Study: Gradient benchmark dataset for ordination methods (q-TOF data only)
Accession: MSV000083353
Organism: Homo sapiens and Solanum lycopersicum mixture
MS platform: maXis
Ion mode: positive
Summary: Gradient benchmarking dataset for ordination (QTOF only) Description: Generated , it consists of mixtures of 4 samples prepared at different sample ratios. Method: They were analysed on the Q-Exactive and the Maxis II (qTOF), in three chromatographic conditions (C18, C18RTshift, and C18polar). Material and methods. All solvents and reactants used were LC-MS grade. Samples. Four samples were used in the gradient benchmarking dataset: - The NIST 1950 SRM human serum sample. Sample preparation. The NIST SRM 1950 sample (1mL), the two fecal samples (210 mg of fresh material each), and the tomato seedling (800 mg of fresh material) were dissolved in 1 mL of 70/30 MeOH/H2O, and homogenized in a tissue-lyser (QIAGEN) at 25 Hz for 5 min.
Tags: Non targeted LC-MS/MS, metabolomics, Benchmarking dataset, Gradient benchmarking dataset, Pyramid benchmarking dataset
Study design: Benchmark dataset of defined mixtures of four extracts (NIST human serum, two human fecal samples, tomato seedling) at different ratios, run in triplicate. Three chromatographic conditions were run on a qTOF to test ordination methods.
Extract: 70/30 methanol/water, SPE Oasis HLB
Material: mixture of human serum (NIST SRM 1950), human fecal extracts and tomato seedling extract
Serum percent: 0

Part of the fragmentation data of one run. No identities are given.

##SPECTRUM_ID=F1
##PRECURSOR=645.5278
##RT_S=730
idx,Ion m/z,int
1,143.083,25.9
2,171.117,25.0
3,189.125,29.7
4,239.239,33.9
5,333.211,37.3
6,334.202,25.0
7,342.227,26.3
8,389.235,29.7
9,557.389,25.9
10,643.446,100.0

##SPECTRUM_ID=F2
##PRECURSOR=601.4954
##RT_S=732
idx,Ion m/z,int
1,90.978,53.0
2,121.101,68.5
3,133.100,67.8
4,203.142,100.0
5,599.461,65.1

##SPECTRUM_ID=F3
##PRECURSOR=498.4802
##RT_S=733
idx,Ion m/z,int
1,196.206,30.8
2,197.211,4.5
3,208.206,100.0
4,209.209,17.3
5,210.208,3.1
6,226.217,13.8
7,227.222,2.0

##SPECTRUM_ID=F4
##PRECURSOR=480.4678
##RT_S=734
idx,Ion m/z,int
1,93.070,3.8
2,184.074,3.0
3,196.180,3.8
4,196.204,22.3
5,208.158,4.3
6,208.206,100.0
7,209.208,16.7
8,226.216,11.8
9,227.217,4.1
10,359.833,3.7

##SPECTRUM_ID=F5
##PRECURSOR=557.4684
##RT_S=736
idx,Ion m/z,int
1,157.109,84.7
2,177.094,95.5
3,231.204,100.0

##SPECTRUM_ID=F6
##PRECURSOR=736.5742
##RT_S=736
idx,Ion m/z,int
1,124.086,27.2
2,147.117,30.4
3,149.096,35.2
4,184.073,100.0
5,219.181,38.5
6,252.268,37.0
7,260.204,34.9
8,282.277,25.1
9,283.273,24.8
10,304.265,43.0
11,306.276,36.1
12,313.277,30.7
13,554.512,32.2
14,555.519,32.8
15,625.440,43.3
16,626.494,25.1
17,627.472,75.5
18,734.625,25.1

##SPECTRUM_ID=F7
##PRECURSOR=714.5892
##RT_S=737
idx,Ion m/z,int
1,233.228,4.7
2,245.227,3.7
3,250.254,10.2
4,251.258,2.1
5,262.253,100.0
6,263.257,19.8
7,264.264,2.1
8,272.259,4.9
9,280.264,12.8
10,281.265,2.2
11,504.477,4.4
12,516.478,14.6
13,517.482,5.1
14,518.490,4.1
15,534.488,10.0
16,535.490,3.6
17,696.540,2.7

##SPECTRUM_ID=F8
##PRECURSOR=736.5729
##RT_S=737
idx,Ion m/z,int
1,109.101,33.6
2,184.073,46.1
3,282.277,60.8
4,304.263,42.3
5,320.249,32.2
6,342.279,53.3
7,482.306,100.0
8,554.511,83.8
9,574.465,30.5
10,627.463,58.5

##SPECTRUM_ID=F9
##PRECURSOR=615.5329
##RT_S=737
idx,Ion m/z,int
1,109.100,24.3
2,123.118,37.5
3,135.118,48.2
4,147.115,24.4
5,161.133,30.6
6,173.134,31.7
7,205.195,29.2
8,245.224,35.6
9,257.157,28.3
10,259.208,27.2
11,261.225,89.3
12,335.257,91.9
13,336.257,25.2
14,337.275,100.0
15,338.279,41.3
16,339.293,28.7
17,597.493,57.7
18,598.496,27.2

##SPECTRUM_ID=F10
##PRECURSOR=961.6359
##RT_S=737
idx,Ion m/z,int
1,147.116,8.3
2,335.262,8.5
3,336.268,12.0
4,337.268,8.3
5,347.096,11.6
6,519.298,8.0
7,681.294,21.9
8,681.346,100.0
9,682.344,34.2
10,683.365,70.2
11,684.361,26.9
12,685.358,8.1
13,736.537,15.2
14,799.525,28.3
15,800.541,13.6

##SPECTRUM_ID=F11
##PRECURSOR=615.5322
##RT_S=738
idx,Ion m/z,int
1,95.085,45.4
2,121.101,41.7
3,123.117,36.0
4,133.101,50.6
5,135.118,63.2
6,147.118,55.0
7,161.132,40.5
8,173.133,35.5
9,175.147,31.8
10,182.049,83.3
11,187.149,36.2
12,259.209,32.2
13,261.226,45.9
14,335.258,100.0
15,337.275,92.5
16,541.460,38.7
17,597.489,59.9
18,612.399,45.1

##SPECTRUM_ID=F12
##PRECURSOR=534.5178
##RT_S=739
idx,Ion m/z,int
1,109.097,3.0
2,119.084,4.1
3,182.195,4.7
4,233.226,4.3
5,234.228,5.0
6,250.255,16.0
7,251.256,4.4
8,262.253,100.0
9,263.256,18.7
10,280.270,9.0
11,282.281,6.8
12,532.387,5.7

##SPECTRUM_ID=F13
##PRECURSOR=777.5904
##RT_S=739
idx,Ion m/z,int
1,105.070,13.5
2,149.135,18.8
3,159.115,12.1
4,163.149,12.8
5,173.130,14.2
6,184.075,21.1
7,243.211,16.8
8,259.204,16.0
9,261.220,19.7
10,263.243,14.8
11,333.245,16.7
12,335.260,100.0
13,336.265,27.3
14,337.275,91.2
15,338.279,31.6
16,597.476,13.7
17,615.496,38.1
18,616.496,15.6

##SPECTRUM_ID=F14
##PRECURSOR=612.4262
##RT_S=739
idx,Ion m/z,int
1,95.086,3.4
2,107.086,4.1
3,121.101,5.1
4,133.101,4.3
5,135.116,5.8
6,182.050,100.0
7,183.053,9.1
8,194.049,16.8
9,196.067,21.9
10,250.112,32.7
11,251.115,4.3
12,261.223,4.8
13,335.262,3.4
14,337.276,4.6
15,544.331,26.1
16,545.335,14.0
17,556.331,24.7
18,557.337,9.6

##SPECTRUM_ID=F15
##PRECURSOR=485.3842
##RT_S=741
idx,Ion m/z,int
1,200.204,22.7
2,228.238,43.6
3,256.269,33.5
4,283.260,100.0
5,284.264,18.6

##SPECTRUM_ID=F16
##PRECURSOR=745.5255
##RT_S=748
idx,Ion m/z,int
1,101.022,5.5
2,145.053,4.4
3,145.096,5.5
4,184.073,27.3
5,185.041,4.6
6,237.226,7.4
7,243.086,7.4
8,262.255,4.9
9,307.226,14.2
10,324.327,8.8
11,491.264,100.0
12,492.263,26.4
13,493.272,11.0
14,495.294,54.3
15,496.302,15.0
16,550.523,12.3
17,551.521,5.7
18,603.543,4.5

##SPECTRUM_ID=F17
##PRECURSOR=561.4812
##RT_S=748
idx,Ion m/z,int
1,93.069,16.3
2,95.086,17.0
3,109.101,15.0
4,121.102,30.9
5,135.117,14.0
6,145.102,24.8
7,147.118,18.0
8,215.179,42.5
9,233.189,22.3
10,247.133,42.4
11,303.161,28.1
12,307.230,42.9
13,311.260,44.8
14,312.265,13.8
15,313.272,19.0
16,487.418,15.2
17,543.440,31.8
18,559.397,100.0

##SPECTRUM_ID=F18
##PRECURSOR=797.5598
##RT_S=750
idx,Ion m/z,int
1,95.085,12.7
2,184.077,89.6
3,185.085,12.5
4,243.079,22.8
5,517.233,18.3
6,517.271,18.0
7,519.289,32.6
8,538.523,50.4
9,539.532,15.6
10,634.506,14.1
11,794.547,32.6
12,795.418,12.7
13,795.502,100.0

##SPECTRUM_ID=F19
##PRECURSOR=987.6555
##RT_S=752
idx,Ion m/z,int
1,93.063,22.1
2,602.694,21.3
3,681.344,100.0
4,682.338,27.5
5,709.394,44.5
6,710.383,20.7
7,870.517,21.6

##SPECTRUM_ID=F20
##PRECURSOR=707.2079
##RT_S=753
idx,Ion m/z,int
1,109.099,21.4
2,159.119,23.6
3,173.134,23.3
4,184.071,26.5
5,223.073,19.7
6,285.002,18.3
7,355.074,18.5
8,356.070,32.2
9,357.071,33.4
10,359.028,25.0
11,361.032,36.8
12,373.107,18.8
13,437.345,17.6
14,595.470,100.0
15,596.479,37.3
16,597.468,25.7
17,603.410,17.5
18,705.431,33.2

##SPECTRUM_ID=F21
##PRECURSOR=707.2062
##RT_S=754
idx,Ion m/z,int
1,184.072,35.7
2,223.061,59.9
3,225.056,42.2
4,285.012,34.3
5,287.009,36.2
6,299.063,70.8
7,300.064,46.9
8,301.059,44.6
9,355.069,58.9
10,356.070,60.5
11,357.073,100.0
12,358.067,30.6
13,359.029,62.2
14,360.033,52.0
15,361.028,63.1
16,431.087,28.5
17,595.474,58.3
18,596.478,29.6

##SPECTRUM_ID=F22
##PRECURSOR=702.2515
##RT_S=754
idx,Ion m/z,int
1,167.057,16.8
2,223.065,41.8
3,224.064,9.9
4,225.043,32.7
5,281.053,12.6
6,285.011,37.2
7,286.011,13.7
8,299.062,59.6
9,300.064,14.1
10,301.061,10.3
11,355.070,100.0
12,356.073,41.1
13,357.069,21.4
14,359.028,55.6
15,360.029,21.5
16,361.028,10.3
17,371.102,19.8
18,429.092,18.5

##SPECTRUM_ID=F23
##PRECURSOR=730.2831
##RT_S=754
idx,Ion m/z,int
1,98.986,4.2
2,109.102,5.7
3,134.980,13.4
4,149.129,4.7
5,161.134,5.2
6,184.074,100.0
7,185.076,5.1
8,201.080,4.3
9,239.096,4.0
10,291.195,5.2
11,299.066,6.0
12,301.216,4.2
13,356.076,4.1
14,453.236,6.1
15,505.384,6.2
16,595.479,8.4
17,617.450,15.1
18,618.467,8.5

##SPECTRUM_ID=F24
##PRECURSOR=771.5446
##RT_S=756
idx,Ion m/z,int
1,135.116,6.1
2,184.074,100.0
3,185.074,9.2
4,217.200,7.2
5,277.178,10.7
6,277.218,6.3
7,301.254,6.7
8,313.275,13.2
9,335.259,12.6
10,338.308,7.5
11,364.320,8.9
12,493.278,64.8
13,494.280,18.6
14,495.280,7.6
15,519.291,28.0
16,521.302,8.4
17,769.471,5.7
18,769.543,6.1

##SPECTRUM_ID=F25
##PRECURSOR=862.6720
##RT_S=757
idx,Ion m/z,int
1,252.270,10.1
2,256.264,3.4
3,264.270,100.0
4,265.273,19.7
5,282.280,11.7
6,283.279,3.6
7,341.303,3.8
8,490.500,3.3
9,491.495,2.1
10,502.501,9.8
11,503.500,2.5
12,504.516,2.5
13,520.507,37.7
14,521.515,8.9
15,522.510,3.1
16,844.618,4.4
17,845.603,2.2

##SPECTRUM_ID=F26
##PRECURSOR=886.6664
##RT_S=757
idx,Ion m/z,int
1,177.125,3.3
2,201.164,3.1
3,203.183,4.2
4,247.172,3.8
5,281.131,3.3
6,330.171,3.3
7,341.286,18.5
8,342.292,6.4
9,357.281,26.1
10,358.281,6.2
11,494.326,100.0
12,495.329,43.7
13,496.340,4.5
14,627.532,6.8
15,628.539,3.9
16,850.607,3.1
17,852.594,3.5
18,884.607,56.8

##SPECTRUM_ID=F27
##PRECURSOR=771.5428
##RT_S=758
idx,Ion m/z,int
1,127.039,3.6
2,184.073,26.9
3,185.040,3.5
4,185.079,3.6
5,203.056,3.1
6,243.081,4.2
7,309.242,9.4
8,310.249,3.8
9,313.272,3.0
10,335.260,8.4
11,471.298,4.0
12,491.261,4.0
13,493.278,100.0
14,494.281,26.4
15,495.282,4.7
16,519.293,51.7
17,520.299,15.5
18,769.488,3.2

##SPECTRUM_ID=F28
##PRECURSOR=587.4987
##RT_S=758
idx,Ion m/z,int
1,109.099,57.8
2,121.101,47.1
3,133.102,58.4
4,135.117,69.0
5,147.117,45.7
6,149.132,46.3
7,161.134,50.0
8,173.134,42.2
9,175.149,35.0
10,187.151,44.8
11,217.195,41.5
12,261.222,75.7
13,309.243,100.0
14,335.258,96.0
15,337.276,35.8
16,495.417,74.3
17,558.014,37.0
18,569.457,88.6

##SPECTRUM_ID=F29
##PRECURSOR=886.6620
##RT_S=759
idx,Ion m/z,int
1,177.133,3.1
2,241.198,2.6
3,323.272,8.5
4,339.271,2.2
5,341.283,14.0
6,342.288,4.5
7,357.278,17.1
8,358.280,5.7
9,492.319,2.5
10,494.326,100.0
11,495.328,22.1
12,496.335,9.1
13,538.226,2.2
14,628.549,2.5
15,771.527,3.5
16,850.601,4.5
17,851.611,2.3
18,884.604,31.4

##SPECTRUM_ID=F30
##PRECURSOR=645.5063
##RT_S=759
idx,Ion m/z,int
1,135.116,18.2
2,159.117,17.0
3,161.095,20.3
4,175.116,19.4
5,249.182,27.2
6,250.181,18.1
7,277.178,48.2
8,281.100,16.0
9,313.285,21.4
10,314.280,22.0
11,333.205,60.3
12,334.214,22.7
13,335.216,20.5
14,389.232,100.0
15,390.246,28.3
16,391.251,18.4
17,559.398,21.4
18,643.447,31.7

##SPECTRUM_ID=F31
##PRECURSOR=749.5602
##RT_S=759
idx,Ion m/z,int
1,95.086,18.7
2,109.103,14.9
3,123.117,15.5
4,133.102,17.8
5,135.116,18.1
6,149.132,14.0
7,184.074,14.5
8,217.196,16.9
9,235.208,13.7
10,259.205,15.5
11,261.220,38.5
12,309.243,100.0
13,310.245,38.2
14,335.256,79.8
15,336.258,16.9
16,337.272,20.1
17,587.470,32.0
18,588.469,13.8

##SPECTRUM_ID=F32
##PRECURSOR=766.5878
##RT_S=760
idx,Ion m/z,int
1,109.098,9.7
2,135.118,18.8
3,149.131,10.4
4,173.132,10.4
5,184.074,100.0
6,233.191,10.5
7,235.204,11.2
8,261.220,15.9
9,308.231,10.7
10,309.241,87.5
11,310.247,10.7
12,313.273,11.3
13,335.258,97.9
14,336.265,15.9
15,337.274,21.5
16,493.278,11.3
17,569.459,17.4
18,570.452,10.6

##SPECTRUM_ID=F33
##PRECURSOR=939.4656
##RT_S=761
idx,Ion m/z,int
1,135.115,4.6
2,184.063,4.1
3,491.268,8.1
4,493.278,6.3
5,519.292,5.4
6,537.138,3.9
7,771.368,4.8
8,771.500,100.0
9,772.501,65.9
10,773.505,16.4

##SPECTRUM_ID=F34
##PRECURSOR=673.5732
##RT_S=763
idx,Ion m/z,int
1,163.149,10.8
2,167.105,9.5
3,184.067,11.2
4,207.143,8.7
5,245.128,8.5
6,245.160,15.9
7,266.249,9.0
8,273.189,9.2
9,309.258,63.3
10,327.270,11.4
11,337.254,18.3
12,338.257,10.7
13,355.261,100.0
14,356.268,23.7
15,357.285,14.0
16,373.275,9.2
17,375.241,10.6
18,671.486,16.4

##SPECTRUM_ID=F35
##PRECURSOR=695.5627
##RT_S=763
idx,Ion m/z,int
1,145.107,47.3
2,262.253,100.0
3,313.275,30.1
4,358.280,43.1
5,395.256,30.9
6,401.258,29.4
7,523.447,35.9
8,524.469,32.1
9,552.543,35.5
10,553.533,32.4
11,597.492,31.7
12,693.531,39.7

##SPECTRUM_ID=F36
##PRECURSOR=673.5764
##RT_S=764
idx,Ion m/z,int
1,145.101,9.7
2,147.118,6.1
3,149.134,6.4
4,163.150,7.6
5,199.151,6.5
6,215.180,12.9
7,227.146,9.8
8,245.158,13.5
9,259.170,5.6
10,309.257,56.7
11,310.261,14.8
12,319.242,8.0
13,337.254,37.4
14,338.258,16.4
15,355.264,100.0
16,356.268,28.0
17,357.279,5.6
18,373.273,7.5

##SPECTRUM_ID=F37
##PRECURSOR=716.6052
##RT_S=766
idx,Ion m/z,int
1,262.251,11.8
2,264.272,15.7
3,272.260,23.9
4,282.279,40.0
5,283.286,8.0
6,300.283,5.3
7,314.268,4.2
8,352.199,4.5
9,433.262,4.2
10,505.402,4.3
11,507.414,4.3
12,518.500,10.3
13,536.500,100.0
14,537.508,56.6
15,538.509,13.4
16,554.514,16.8
17,555.509,13.8
18,603.530,5.3

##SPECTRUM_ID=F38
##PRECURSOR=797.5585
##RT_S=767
idx,Ion m/z,int
1,121.098,2.0
2,184.074,7.3
3,185.040,2.8
4,243.082,2.2
5,261.224,2.9
6,335.257,8.0
7,401.261,2.6
8,497.310,2.6
9,519.294,100.0
10,520.241,2.6
11,520.298,31.6
12,521.302,6.7
13,794.556,3.1
14,795.555,2.8

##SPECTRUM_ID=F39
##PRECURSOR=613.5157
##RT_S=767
idx,Ion m/z,int
1,95.086,27.8
2,107.085,35.1
3,109.100,42.4
4,119.085,37.7
5,133.100,40.3
6,145.103,35.7
7,159.117,35.3
8,161.131,31.3
9,173.134,47.4
10,187.148,29.2
11,259.207,38.9
12,261.221,76.5
13,333.244,33.5
14,335.257,100.0
15,337.274,43.5
16,521.435,30.6
17,595.469,51.6
18,596.479,27.9

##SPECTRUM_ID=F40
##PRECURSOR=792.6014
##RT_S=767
idx,Ion m/z,int
1,121.101,6.1
2,123.118,5.1
3,135.116,4.2
4,147.114,3.9
5,149.133,4.9
6,159.115,5.4
7,173.131,5.0
8,184.073,17.1
9,243.213,3.8
10,261.221,9.9
11,262.225,4.3
12,333.245,3.9
13,335.259,100.0
14,336.260,15.0
15,337.273,3.7
16,401.266,7.3
17,519.293,16.0
18,595.470,8.8

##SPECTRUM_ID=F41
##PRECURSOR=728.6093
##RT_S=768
idx,Ion m/z,int
1,184.076,27.3
2,239.097,5.4
3,247.244,8.6
4,259.241,13.4
5,272.264,18.9
6,273.264,8.4
7,276.270,100.0
8,277.270,24.7
9,294.282,11.2
10,310.272,6.3
11,338.304,6.3
12,368.314,9.5
13,530.481,15.4
14,531.494,11.7
15,532.505,8.2
16,548.513,10.8
17,622.027,7.2
18,713.493,6.2

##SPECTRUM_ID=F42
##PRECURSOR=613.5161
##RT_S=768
idx,Ion m/z,int
1,95.085,32.4
2,109.101,43.6
3,121.100,34.0
4,133.100,38.6
5,135.116,42.8
6,145.101,37.0
7,147.117,45.7
8,149.133,40.4
9,159.117,39.2
10,161.133,30.8
11,173.133,47.6
12,259.205,46.9
13,261.221,75.2
14,333.242,29.3
15,335.258,100.0
16,337.276,42.6
17,521.435,30.8
18,595.471,47.1

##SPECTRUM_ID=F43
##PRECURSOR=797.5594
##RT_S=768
idx,Ion m/z,int
1,127.038,2.0
2,184.073,2.0
3,185.043,2.3
4,243.084,2.1
5,261.221,2.2
6,335.258,8.8
7,336.262,3.0
8,497.310,4.7
9,519.293,100.0
10,520.296,31.5
11,521.298,5.6

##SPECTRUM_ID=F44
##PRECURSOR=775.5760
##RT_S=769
idx,Ion m/z,int
1,95.084,7.1
2,119.083,7.3
3,121.100,9.5
4,131.086,7.4
5,135.117,10.2
6,161.132,7.8
7,173.133,8.1
8,175.149,7.7
9,259.207,14.5
10,261.223,20.4
11,313.272,7.8
12,333.242,8.9
13,335.259,100.0
14,336.262,29.6
15,337.270,10.0
16,387.253,7.5
17,613.487,19.5
18,614.485,8.6

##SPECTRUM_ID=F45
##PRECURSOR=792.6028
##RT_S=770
idx,Ion m/z,int
1,109.100,4.4
2,121.100,5.2
3,135.117,7.4
4,159.117,8.3
5,163.148,5.0
6,173.133,6.9
7,184.072,24.8
8,243.211,5.5
9,259.206,6.0
10,261.223,16.8
11,317.249,4.3
12,333.247,4.3
13,335.260,100.0
14,336.263,24.3
15,337.273,6.6
16,519.290,22.8
17,595.472,9.4
18,613.488,5.2

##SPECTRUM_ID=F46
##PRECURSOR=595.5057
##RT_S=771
idx,Ion m/z,int
1,107.082,8.9
2,109.105,10.5
3,129.070,5.3
4,138.139,6.1
5,163.125,6.9
6,173.131,5.9
7,187.111,5.3
8,261.222,7.1
9,281.296,8.0
10,283.278,10.1
11,301.176,5.9
12,309.326,33.7
13,310.311,100.0
14,311.314,20.8
15,312.319,14.8
16,327.337,15.5
17,338.342,5.1
18,340.367,6.7

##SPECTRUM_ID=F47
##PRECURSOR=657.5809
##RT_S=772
idx,Ion m/z,int
1,109.099,6.9
2,135.115,8.1
3,147.118,6.2
4,149.133,16.4
5,163.146,9.4
6,175.147,6.9
7,195.140,8.1
8,201.164,8.8
9,215.177,15.0
10,247.171,6.8
11,247.241,5.6
12,249.184,5.8
13,261.191,17.4
14,265.257,11.5
15,275.198,5.6
16,283.265,9.0
17,357.280,100.0
18,358.284,31.4

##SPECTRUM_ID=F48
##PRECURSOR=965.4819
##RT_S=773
idx,Ion m/z,int
1,237.113,3.9
2,319.196,3.7
3,519.294,10.0
4,520.303,6.3
5,797.513,100.0
6,798.441,3.7
7,798.523,44.8
8,799.503,3.9
9,799.547,4.4

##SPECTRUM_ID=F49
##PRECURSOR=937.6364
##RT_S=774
idx,Ion m/z,int
1,209.005,8.4
2,239.237,8.5
3,365.107,10.3
4,659.355,25.5
5,681.341,16.2
6,776.529,11.2
7,797.513,100.0
8,798.459,10.4
9,798.521,24.0

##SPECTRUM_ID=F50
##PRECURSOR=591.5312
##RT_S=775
idx,Ion m/z,int
1,107.083,7.4
2,109.101,17.4
3,149.133,11.7
4,159.115,7.4
5,173.132,10.4
6,239.237,11.6
7,243.210,7.2
8,261.221,45.8
9,262.225,11.6
10,310.311,23.5
11,311.312,7.4
12,313.274,100.0
13,314.275,34.0
14,317.246,7.8
15,335.258,51.3
16,336.264,17.2
17,573.486,14.7
18,574.492,7.4

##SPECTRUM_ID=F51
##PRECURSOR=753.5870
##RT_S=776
idx,Ion m/z,int
1,95.085,4.5
2,109.103,4.8
3,123.118,5.4
4,131.085,5.4
5,135.117,12.1
6,145.102,7.7
7,184.076,6.2
8,239.230,5.8
9,243.212,6.0
10,261.222,30.3
11,262.226,6.6
12,313.274,100.0
13,314.277,23.0
14,335.259,40.0
15,336.264,6.1
16,345.166,5.1
17,573.484,5.5
18,627.456,5.8

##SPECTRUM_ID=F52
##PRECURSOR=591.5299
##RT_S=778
idx,Ion m/z,int
1,95.085,11.5
2,109.101,12.1
3,121.101,8.9
4,135.115,13.2
5,149.134,10.3
6,159.118,8.4
7,173.133,11.8
8,187.149,8.9
9,239.236,8.6
10,243.211,15.7
11,261.222,67.1
12,262.225,14.1
13,310.311,10.9
14,313.274,100.0
15,314.277,23.7
16,335.259,77.8
17,336.262,19.6
18,573.492,8.7

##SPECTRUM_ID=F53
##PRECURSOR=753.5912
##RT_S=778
idx,Ion m/z,int
1,95.087,6.2
2,121.100,5.8
3,133.099,5.8
4,173.133,5.9
5,187.147,5.9
6,239.237,7.8
7,243.211,7.3
8,257.248,5.6
9,261.222,35.3
10,262.228,6.6
11,313.274,100.0
12,314.280,22.7
13,317.253,8.0
14,335.259,71.7
15,336.263,17.8
16,405.263,7.3
17,573.489,12.4
18,627.451,5.0

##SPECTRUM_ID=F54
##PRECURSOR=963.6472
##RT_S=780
idx,Ion m/z,int
1,109.106,31.5
2,261.215,50.0
3,313.273,68.2
4,335.251,25.3
5,573.487,27.3
6,683.363,100.0
7,684.370,65.3

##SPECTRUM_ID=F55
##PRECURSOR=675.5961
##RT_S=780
idx,Ion m/z,int
1,161.132,6.0
2,163.152,5.5
3,187.152,6.3
4,195.140,5.7
5,211.150,6.2
6,215.181,15.1
7,247.172,14.4
8,247.241,7.5
9,249.182,7.1
10,261.185,7.9
11,265.256,5.5
12,275.200,6.1
13,283.258,5.6
14,339.265,5.8
15,355.268,5.7
16,357.278,100.0
17,358.279,16.3
18,673.490,6.7

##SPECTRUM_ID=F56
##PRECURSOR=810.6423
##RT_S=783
idx,Ion m/z,int
1,91.064,4.6
2,125.100,4.1
3,175.145,7.5
4,184.074,100.0
5,203.185,4.1
6,227.183,4.5
7,230.165,4.9
8,298.267,4.5
9,321.253,13.5
10,339.273,20.3
11,340.275,8.1
12,342.774,4.0
13,474.288,4.2
14,492.312,54.8
15,493.317,14.5

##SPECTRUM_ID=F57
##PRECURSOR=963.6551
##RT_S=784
idx,Ion m/z,int
1,335.252,21.4
2,339.284,18.8
3,347.098,29.4
4,523.324,28.9
5,681.288,20.2
6,681.352,100.0
7,682.347,59.2
8,685.369,48.6
9,686.375,30.5
10,801.528,23.5

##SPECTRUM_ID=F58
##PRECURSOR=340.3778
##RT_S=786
idx,Ion m/z,int
1,81.071,70.6
2,88.077,56.6
3,97.066,69.1
4,97.096,58.1
5,100.081,67.6
6,109.108,62.5
7,111.077,67.6
8,135.116,100.0
9,149.129,91.9
10,156.142,81.6
11,157.002,58.1
12,163.030,72.8
13,186.185,86.8
14,297.339,63.2

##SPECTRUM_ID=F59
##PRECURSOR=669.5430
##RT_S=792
idx,Ion m/z,int
1,125.119,52.0
2,217.127,56.7
3,227.169,54.7
4,259.205,68.0
5,285.241,65.3
6,342.300,54.0
7,371.264,52.0
8,547.401,65.3
9,609.498,100.0
10,622.037,60.0
11,667.485,52.0

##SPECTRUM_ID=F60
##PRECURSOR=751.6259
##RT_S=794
idx,Ion m/z,int
1,97.100,5.0
2,109.102,7.2
3,149.135,6.0
4,195.137,7.2
5,201.161,6.0
6,211.145,5.5
7,214.040,5.9
8,221.079,10.1
9,221.158,8.3
10,263.197,6.6
11,264.136,14.5
12,277.253,6.3
13,321.261,5.8
14,339.276,9.2
15,345.168,24.1
16,357.279,100.0
17,358.280,32.8
18,625.458,6.5

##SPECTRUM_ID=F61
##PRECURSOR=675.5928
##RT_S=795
idx,Ion m/z,int
1,149.133,8.0
2,161.132,5.5
3,175.149,7.6
4,193.121,5.8
5,195.139,7.3
6,201.163,5.7
7,215.179,6.3
8,229.197,5.2
9,247.171,9.4
10,247.244,7.5
11,261.187,6.3
12,265.254,8.9
13,275.203,5.6
14,283.263,9.1
15,311.274,5.5
16,339.269,11.0
17,357.280,100.0
18,358.283,28.1

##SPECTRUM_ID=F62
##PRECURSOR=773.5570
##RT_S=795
idx,Ion m/z,int
1,184.072,100.0
2,207.139,9.4
3,263.235,8.0
4,277.178,25.1
5,313.274,11.6
6,337.268,10.6
7,397.276,10.7
8,493.283,14.2
9,495.290,66.6
10,496.294,13.5
11,497.304,12.3
12,519.293,31.5
13,520.299,10.8
14,521.322,9.5
15,607.416,8.1
16,614.453,10.6
17,660.468,8.8
18,771.497,12.6

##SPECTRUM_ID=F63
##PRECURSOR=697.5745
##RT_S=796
idx,Ion m/z,int
1,158.083,21.1
2,172.102,16.3
3,175.148,33.1
4,243.209,23.3
5,304.188,19.5
6,323.258,82.5
7,339.256,20.1
8,340.276,17.7
9,397.270,33.1
10,401.264,62.0
11,402.282,21.1
12,414.301,100.0
13,415.303,39.1
14,417.259,25.3
15,459.237,16.9
16,499.266,20.1
17,598.497,17.9
18,695.482,24.5

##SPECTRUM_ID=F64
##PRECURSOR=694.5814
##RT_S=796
idx,Ion m/z,int
1,119.088,21.9
2,133.104,20.0
3,139.111,19.7
4,151.148,20.0
5,158.080,29.1
6,175.151,17.3
7,190.898,20.7
8,215.182,51.7
9,221.153,25.2
10,243.215,32.5
11,275.200,21.0
12,320.220,17.7
13,321.278,20.2
14,323.260,54.7
15,339.269,61.8
16,357.273,93.5
17,397.268,20.4
18,414.300,100.0

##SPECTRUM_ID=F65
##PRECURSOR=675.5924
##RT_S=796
idx,Ion m/z,int
1,135.117,6.3
2,149.133,6.5
3,163.149,5.2
4,175.148,5.3
5,195.137,5.6
6,201.165,5.1
7,215.181,7.4
8,247.170,7.9
9,247.243,6.4
10,261.186,7.9
11,265.254,7.5
12,275.201,7.6
13,283.263,5.4
14,311.273,7.6
15,321.259,6.4
16,339.268,13.8
17,357.279,100.0
18,358.283,25.9

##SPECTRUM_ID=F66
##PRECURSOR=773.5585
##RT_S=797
idx,Ion m/z,int
1,184.077,9.4
2,185.045,8.6
3,237.227,6.5
4,243.085,7.3
5,277.177,4.9
6,311.256,15.3
7,431.206,5.1
8,473.318,8.3
9,493.280,16.3
10,495.292,100.0
11,496.250,5.2
12,496.299,35.4
13,497.302,7.1
14,519.294,59.3
15,520.291,13.9
16,521.307,16.1
17,613.457,5.0
18,733.473,4.9

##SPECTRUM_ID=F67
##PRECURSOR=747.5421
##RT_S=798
idx,Ion m/z,int
1,91.050,3.1
2,121.101,4.5
3,127.038,2.9
4,184.073,7.4
5,185.043,3.8
6,233.193,3.1
7,239.234,5.8
8,243.084,6.3
9,307.227,8.8
10,311.260,7.4
11,313.273,8.1
12,469.278,7.9
13,491.261,100.0
14,492.266,31.3
15,493.254,5.7
16,497.308,47.3
17,498.311,14.9
18,499.310,3.6

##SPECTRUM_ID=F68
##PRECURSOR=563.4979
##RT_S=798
idx,Ion m/z,int
1,93.069,7.9
2,109.101,12.6
3,121.101,23.4
4,135.116,16.8
5,145.097,7.8
6,147.117,9.1
7,149.133,12.5
8,161.135,8.4
9,173.133,13.6
10,205.196,14.8
11,215.179,48.8
12,216.184,17.2
13,233.191,41.5
14,234.194,11.2
15,307.226,42.7
16,308.231,11.3
17,313.274,100.0
18,314.276,18.8

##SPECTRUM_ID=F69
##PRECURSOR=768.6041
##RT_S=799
idx,Ion m/z,int
1,121.103,9.8
2,184.074,100.0
3,185.075,13.5
4,261.229,16.5
5,277.188,10.5
6,309.240,20.0
7,311.256,21.5
8,327.292,12.5
9,335.264,17.6
10,336.265,9.6
11,337.247,12.5
12,337.277,18.8
13,357.238,7.1
14,357.278,24.0
15,358.285,7.8
16,571.470,8.5
17,572.475,7.2
18,613.450,10.2

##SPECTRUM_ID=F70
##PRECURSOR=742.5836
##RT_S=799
idx,Ion m/z,int
1,107.090,10.9
2,134.983,9.8
3,135.119,9.9
4,149.133,12.0
5,184.073,48.0
6,215.180,18.0
7,233.190,25.4
8,239.241,9.5
9,289.226,8.6
10,307.229,47.1
11,308.225,10.1
12,313.272,100.0
13,314.287,14.8
14,491.253,24.9
15,545.468,13.7
16,546.463,11.3
17,629.483,11.7
18,633.456,9.4

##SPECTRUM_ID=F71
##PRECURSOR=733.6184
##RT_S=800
idx,Ion m/z,int
1,107.088,8.3
2,149.133,11.1
3,163.147,13.8
4,177.164,9.7
5,184.073,10.8
6,195.137,12.7
7,203.178,8.4
8,209.154,9.9
9,235.167,8.0
10,247.172,12.0
11,249.190,13.9
12,275.203,7.8
13,321.259,10.5
14,339.268,11.5
15,357.279,100.0
16,358.282,29.5
17,359.295,48.7
18,360.298,16.1

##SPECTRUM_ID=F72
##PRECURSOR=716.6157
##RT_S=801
idx,Ion m/z,int
1,121.104,11.6
2,135.114,10.3
3,149.133,25.9
4,177.126,9.9
5,177.164,8.4
6,189.160,8.6
7,213.167,10.4
8,215.181,12.4
9,217.199,7.8
10,262.253,9.2
11,323.273,40.4
12,341.285,49.0
13,342.284,8.7
14,357.279,36.9
15,358.284,12.1
16,359.290,20.0
17,416.315,100.0
18,417.316,32.8

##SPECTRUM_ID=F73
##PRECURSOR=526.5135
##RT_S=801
idx,Ion m/z,int
1,82.061,2.5
2,137.127,2.4
3,190.903,2.1
4,224.239,21.5
5,225.238,6.0
6,236.238,100.0
7,237.241,15.0
8,238.241,3.0
9,254.246,9.0
10,255.235,2.3
11,264.272,2.7
12,490.464,3.6

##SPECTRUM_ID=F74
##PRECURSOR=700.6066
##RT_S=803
idx,Ion m/z,int
1,252.271,10.3
2,256.263,2.1
3,264.270,100.0
4,265.272,18.1
5,282.278,10.5
6,283.285,5.0
7,401.273,4.2
8,402.273,2.3
9,490.498,2.6
10,502.490,2.8
11,503.497,3.4
12,504.503,2.6
13,520.502,7.9
14,521.510,2.8
15,682.560,4.2
16,683.541,2.7
17,697.548,2.8
